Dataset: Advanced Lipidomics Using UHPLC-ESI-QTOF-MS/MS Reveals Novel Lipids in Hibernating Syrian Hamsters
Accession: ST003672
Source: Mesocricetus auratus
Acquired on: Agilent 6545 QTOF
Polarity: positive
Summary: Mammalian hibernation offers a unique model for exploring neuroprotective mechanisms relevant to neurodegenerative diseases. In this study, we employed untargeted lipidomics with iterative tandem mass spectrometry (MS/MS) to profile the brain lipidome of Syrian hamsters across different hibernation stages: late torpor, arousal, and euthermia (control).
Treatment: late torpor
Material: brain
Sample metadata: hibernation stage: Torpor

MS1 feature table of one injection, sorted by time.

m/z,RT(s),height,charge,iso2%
169.133,66,4.6e2,-,-
119.994,68,1.4e3,-,-
178.945,68,4.9e2,-,-
463.315,68,4.9e2,-,-
327.232,69,5.5e2,-,-
241.979,69,5.2e2,-,-
585.477,70,5.1e2,-,-
342.265,71,6.0e2,-,-
128.071,72,5.3e2,-,-
237.132,73,4.9e2,-,-
115.093,73,4.7e2,-,-
156.077,74,2.4e3,-,-
110.071,74,2.2e3,-,-
305.001,74,1.0e3,-,-
401.348,75,1.2e3,-,-
283.019,75,8.1e2,-,-
240.231,75,6.3e2,-,-
295.210,75,5.3e2,-,-
223.064,77,1.1e3,-,-
572.453,77,6.1e2,-,-
301.221,77,5.5e2,-,-
230.248,78,2.0e3,-,-
335.232,79,6.9e2,-,-
147.114,80,6.0e2,-,-
101.096,80,5.5e2,-,-
283.967,80,4.6e2,-,-
268.915,81,4.9e2,-,-
109.077,81,4.9e2,-,-
141.113,82,4.6e2,-,-
152.071,84,4.9e2,-,-
130.087,86,1.1e3,-,-
234.918,86,5.8e2,-,-
171.156,87,5.6e2,-,-
327.010,89,5.5e2,-,-
266.139,89,4.9e2,-,-
288.252,90,6.6e2,-,-
281.247,91,4.6e2,-,-
150.113,92,2.3e3,-,-
254.138,92,1.5e3,-,-
158.997,92,6.7e2,-,-
123.055,92,4.9e2,-,-
206.915,93,1.1e3,-,-
211.144,95,8.5e2,-,-
149.023,96,2.6e3,-,-
279.159,96,9.9e2,-,-
268.915,96,5.8e2,-,-
404.237,96,4.8e2,-,-
210.196,96,4.7e2,-,-
185.079,96,4.7e2,-,-
228.179,97,1.5e3,-,-
122.054,97,7.4e2,-,-
372.311,98,1.0e3,-,-
385.300,98,5.3e2,-,-
570.283,99,2.4e3,1,-
114.110,99,5.6e2,-,-
237.131,99,4.6e2,-,-
592.265,100,6.0e2,-,-
374.326,100,5.8e2,-,-
142.948,101,5.8e2,-,-
357.299,101,5.3e2,-,-
138.055,101,5.2e2,-,-
300.289,101,4.7e2,-,-
316.234,102,1.0e3,-,-
283.238,102,5.0e2,-,-
371.327,103,1.7e3,-,-
488.357,103,1.2e3,-,-
372.328,103,8.0e2,-,-
106.086,103,5.7e2,-,-
440.359,103,5.4e2,-,-
355.284,104,1.6e3,1,-
395.276,104,7.6e2,-,-
373.295,104,4.6e2,-,-
431.348,105,2.5e3,1,-
444.333,105,2.0e3,-,-
124.024,105,7.8e2,-,-
396.333,106,9.9e2,-,-
115.094,106,4.9e2,-,-
128.071,107,4.8e2,-,-
399.317,108,1.4e3,-,-
400.302,108,1.3e3,-,-
335.279,108,7.7e2,-,-
258.279,108,7.6e2,-,-
252.124,109,1.1e3,-,-
352.306,109,9.8e2,-,-
116.144,109,6.0e2,-,-
236.128,110,1.6e3,-,-
228.900,110,5.7e2,-,-
242.284,110,5.0e2,-,-
397.306,111,5.9e2,-,-
192.122,111,4.7e2,-,-
264.159,112,6.8e2,-,-
274.911,112,5.3e2,-,-
288.290,113,1.0e3,-,-
164.929,114,2.3e3,-,-
298.273,114,8.1e2,-,-
180.978,114,5.7e2,-,-
114.110,115,6.4e2,-,-
240.152,115,4.8e2,-,-
472.343,116,6.0e2,-,-
634.452,117,4.7e2,-,-
568.339,118,2.2e3,-,-
242.285,120,5.2e2,-,-
544.339,121,3.7e3,1,-
448.342,121,2.2e3,1,-
186.912,121,1.7e3,-,-
431.347,121,1.6e3,-,-
590.425,121,4.6e2,-,-
170.118,122,4.6e2,-,-
250.144,123,1.2e3,-,-
452.277,123,8.5e2,-,-
157.975,123,4.9e2,-,-
238.144,124,8.4e2,-,-
546.400,124,7.2e2,-,-
202.107,124,5.0e2,-,-
115.090,125,5.1e2,-,-
498.283,125,4.5e2,-,-
590.322,126,9.7e2,-,-
502.293,127,3.7e3,-,-
502.376,128,4.9e2,-,-
344.299,128,4.6e2,-,-
332.964,129,2.5e3,-,-
566.321,130,8.7e2,-,-
570.256,131,2.2e3,1,-
652.259,131,7.8e2,-,-
758.203,131,6.0e2,-,-
272.294,132,3.1e3,1,-
318.300,133,6.9e2,-,-
263.081,134,6.0e2,-,-
524.277,136,3.8e3,1,-
524.296,136,2.3e3,-,-
546.257,136,2.1e3,-,-
371.101,138,7.5e2,-,-
223.064,138,6.6e2,-,-
127.074,138,6.2e2,-,-
279.093,139,1.2e3,-,-
478.293,139,1.0e3,-,-
401.293,139,5.6e2,-,-
433.318,140,1.0e3,-,-
491.370,141,1.1e3,-,-
389.320,141,5.1e2,-,-
188.164,141,5.1e2,-,-
283.238,141,4.7e2,-,-
383.329,144,5.6e2,-,-
484.383,144,4.8e2,-,-
518.322,145,1.2e3,1,-
351.229,145,1.1e3,-,-
455.214,145,8.9e2,-,-
346.273,145,8.4e2,-,-
301.222,145,4.8e2,-,-
323.163,145,4.8e2,-,-
373.211,146,1.0e3,-,-
528.309,148,4.6e2,-,-
102.968,149,6.0e2,-,-
135.044,150,1.1e3,-,-
210.113,150,6.9e2,-,-
268.915,150,5.1e2,-,-
454.293,151,2.0e3,-,-
298.274,151,9.3e2,-,-
123.055,151,4.9e2,-,-
385.302,151,4.6e2,-,-
228.195,151,4.6e2,-,-
282.279,152,1.5e3,-,-
546.355,152,8.7e2,-,-
388.317,153,2.1e3,1,-
570.354,153,8.1e2,-,-
342.336,153,7.0e2,-,-
196.181,154,7.5e2,-,-
412.390,155,1.3e3,-,-
760.582,155,1.3e3,1,-
322.272,155,6.4e2,-,-
225.195,155,4.8e2,-,-
461.286,156,2.2e3,-,-
349.211,156,1.1e3,-,-
544.337,156,9.3e2,-,-
409.320,156,6.5e2,-,-
431.214,156,5.7e2,-,-
389.205,156,5.1e2,-,-
560.309,156,4.6e2,-,-
554.393,157,3.1e3,1,-
600.324,157,1.6e3,-,-
428.381,157,1.3e3,-,-
504.310,157,6.6e2,-,-
423.337,157,6.5e2,-,-
456.285,158,5.7e2,-,-
421.360,158,4.9e2,-,-
361.223,159,7.1e2,-,-
629.502,159,5.7e2,-,-
358.207,159,4.7e2,-,-
528.308,160,1.0e3,-,-
336.311,161,8.1e2,-,-
462.290,161,7.8e2,-,-
202.216,161,5.6e2,-,-
316.321,161,4.7e2,-,-
188.165,161,4.6e2,-,-
476.274,162,3.8e3,1,-
480.308,162,3.4e3,1,-
498.256,162,2.4e3,-,-
302.305,162,2.4e3,1,-
410.373,162,1.4e3,-,-
502.289,162,6.9e2,-,-
115.093,162,5.0e2,-,-
160.133,163,7.5e2,-,-
436.280,163,5.1e2,-,-
389.259,164,6.0e2,-,-
530.325,165,1.1e3,-,-
275.257,166,5.8e2,-,-
104.107,167,3.7e3,-,-
580.408,167,1.4e3,-,-
626.339,167,1.1e3,-,-
246.929,167,4.5e2,-,-
406.342,168,3.3e3,1,-
348.290,168,2.8e3,1,-
171.155,168,6.6e2,-,-
321.228,168,4.8e2,-,-
572.371,169,1.1e3,1,-
423.341,169,5.6e2,-,-
172.097,169,4.9e2,-,-
378.331,171,4.6e2,-,-
416.373,171,4.6e2,-,-
524.271,172,2.0e3,1,-
583.324,172,1.8e3,1,-
623.317,172,6.6e2,-,-
273.228,172,6.2e2,-,-
174.149,173,5.5e2,-,-
262.981,174,8.9e2,-,-
404.236,174,6.4e2,-,-
548.295,175,1.4e3,1,-
552.306,175,9.4e2,-,-
570.276,175,6.9e2,-,-
673.528,175,5.8e2,-,-
592.260,175,5.4e2,-,-
425.266,178,1.7e3,1,-
420.311,178,1.3e3,-,-
548.370,180,1.0e3,-,-
493.385,180,7.0e2,-,-
115.093,181,4.6e2,-,-
329.160,182,6.8e2,-,-
409.328,183,1.6e3,-,-
510.355,183,1.2e3,-,-
320.293,183,4.8e2,-,-
335.233,183,4.7e2,-,-
595.202,184,3.1e3,1,38
401.266,184,1.5e3,1,-
467.384,184,1.1e3,-,-
537.148,184,1.1e3,-,-
379.282,184,5.4e2,-,-
106.086,184,4.8e2,-,-
460.281,185,1.1e3,-,-
716.550,185,8.2e2,-,-
383.329,185,6.2e2,-,-
154.141,185,5.0e2,-,-
331.238,185,4.9e2,-,-
334.223,185,4.7e2,-,-
116.144,185,4.6e2,-,-
465.331,186,6.0e2,-,-
251.185,186,5.8e2,-,-
222.955,186,5.3e2,-,-
402.320,187,5.8e2,-,-
468.308,188,7.9e2,1,-
186.994,188,4.9e2,-,-
163.968,188,4.7e2,-,-
416.372,188,4.7e2,-,-
146.117,189,5.2e2,-,-
171.139,189,4.8e2,-,-
484.384,190,5.1e2,-,-
256.299,190,4.7e2,-,-
132.138,190,4.7e2,-,-
300.289,191,3.3e3,1,-
286.274,191,1.1e3,-,-
358.343,191,8.2e2,-,-
240.153,191,5.8e2,-,-
301.221,191,4.7e2,-,-
295.212,192,4.6e2,-,-
486.295,193,2.6e3,1,-
508.277,193,1.6e3,-,-
228.985,193,4.5e2,-,-
658.510,194,1.5e3,-,-
416.349,195,1.8e3,-,-
477.310,195,4.8e2,-,-
226.182,195,4.6e2,-,-
174.149,196,5.1e2,-,-
389.320,196,4.8e2,-,-
412.389,197,1.5e3,1,-
374.328,197,4.7e2,-,-
338.255,198,5.1e2,-,-
400.377,200,5.1e2,-,-
542.426,200,4.8e2,-,-
384.358,202,2.3e3,-,-
504.307,202,1.1e3,-,-
463.316,202,8.4e2,-,-
109.101,202,5.0e2,-,-
703.537,202,5.0e2,-,-
141.113,203,8.5e2,-,-
421.359,203,5.0e2,-,-
454.389,204,1.1e3,-,-
427.389,204,9.8e2,-,-
288.925,204,5.5e2,-,-
484.410,204,5.4e2,-,-
328.321,205,9.3e2,-,-
361.366,205,5.2e2,-,-
311.184,205,4.7e2,-,-
215.175,205,4.5e2,-,-
377.329,206,1.5e3,-,-
331.237,206,4.6e2,-,-
258.279,207,5.0e2,-,-
104.107,208,3.1e3,-,-
546.352,208,2.6e3,1,-
628.356,208,8.5e2,-,-
582.425,208,8.5e2,-,-
256.263,208,5.9e2,-,-
508.340,209,9.8e2,-,-
466.368,209,6.5e2,-,-
385.299,209,5.7e2,-,-
282.279,210,2.0e3,1,-
790.587,210,5.3e2,-,-
392.355,210,5.0e2,-,-
437.263,210,4.7e2,-,-
372.348,211,4.7e2,-,-
443.305,212,1.2e3,-,-
333.299,212,6.9e2,-,-
436.268,212,5.4e2,-,-
159.035,212,4.5e2,-,-
313.274,213,2.3e3,-,-
726.603,213,1.9e3,-,-
608.290,213,1.8e3,1,-
749.476,213,1.8e3,-,-
348.312,213,1.8e3,-,-
409.320,213,1.8e3,-,-
691.528,213,1.7e3,-,-
714.235,213,1.6e3,-,-
395.305,213,1.4e3,-,-
464.315,213,1.3e3,-,-
423.337,213,1.1e3,-,-
429.290,213,1.1e3,-,-
429.253,213,8.5e2,-,-
171.156,213,7.2e2,-,-
541.391,213,6.9e2,-,-
437.352,213,6.2e2,-,-
493.363,213,5.2e2,-,-
611.266,213,5.2e2,-,-
422.350,213,4.8e2,-,-
342.265,214,5.8e2,-,-
372.326,214,4.9e2,-,-
295.210,214,4.5e2,-,-
585.477,215,1.2e3,-,-
398.232,215,9.5e2,-,-
586.468,215,5.1e2,-,-
138.091,215,5.1e2,-,-
312.362,216,1.2e3,-,-
181.169,216,4.9e2,-,-
319.284,217,7.5e2,-,-
107.071,217,4.7e2,-,-
395.356,218,1.3e3,-,-
318.278,218,5.7e2,-,-
508.339,219,3.8e3,1,-
103.955,221,5.9e2,-,-
400.377,221,5.7e2,-,-
264.159,221,5.1e2,-,-
628.499,222,1.5e3,-,-
379.282,222,1.3e3,-,-
367.269,222,8.1e2,-,-
703.536,222,4.8e2,-,-
584.473,223,2.4e3,-,-
497.424,223,1.4e3,-,-
541.451,223,1.2e3,1,-
190.126,223,6.2e2,-,-
109.102,223,5.6e2,-,-
250.179,223,4.6e2,-,-
226.181,224,1.2e3,-,-
424.282,224,9.2e2,-,-
193.159,224,7.0e2,-,-
211.169,224,5.9e2,-,-
209.157,224,5.2e2,-,-
371.101,225,2.5e3,1,-
223.064,225,1.9e3,-,-
350.326,225,1.2e3,-,-
445.120,225,8.6e2,-,-
238.144,225,4.8e2,-,-
409.372,226,9.5e2,-,-
435.266,227,1.7e3,-,-
391.350,227,1.6e3,-,-
151.121,227,5.0e2,-,-
172.133,228,5.9e2,-,-
263.081,228,4.6e2,-,-
388.394,229,3.3e3,1,-
449.394,230,8.2e2,-,-
347.315,230,5.4e2,-,-
408.368,231,3.3e3,-,-
328.321,231,5.3e2,-,-
540.446,233,3.8e3,-,-
202.962,233,5.4e2,-,-
477.311,233,4.5e2,-,-
488.311,234,3.1e3,1,-
510.293,234,1.7e3,1,-
244.190,235,2.2e3,-,-
151.096,235,1.4e3,-,-
405.368,235,1.3e3,1,-
193.158,235,8.4e2,-,-
250.178,235,8.0e2,-,-
378.330,235,5.6e2,-,-
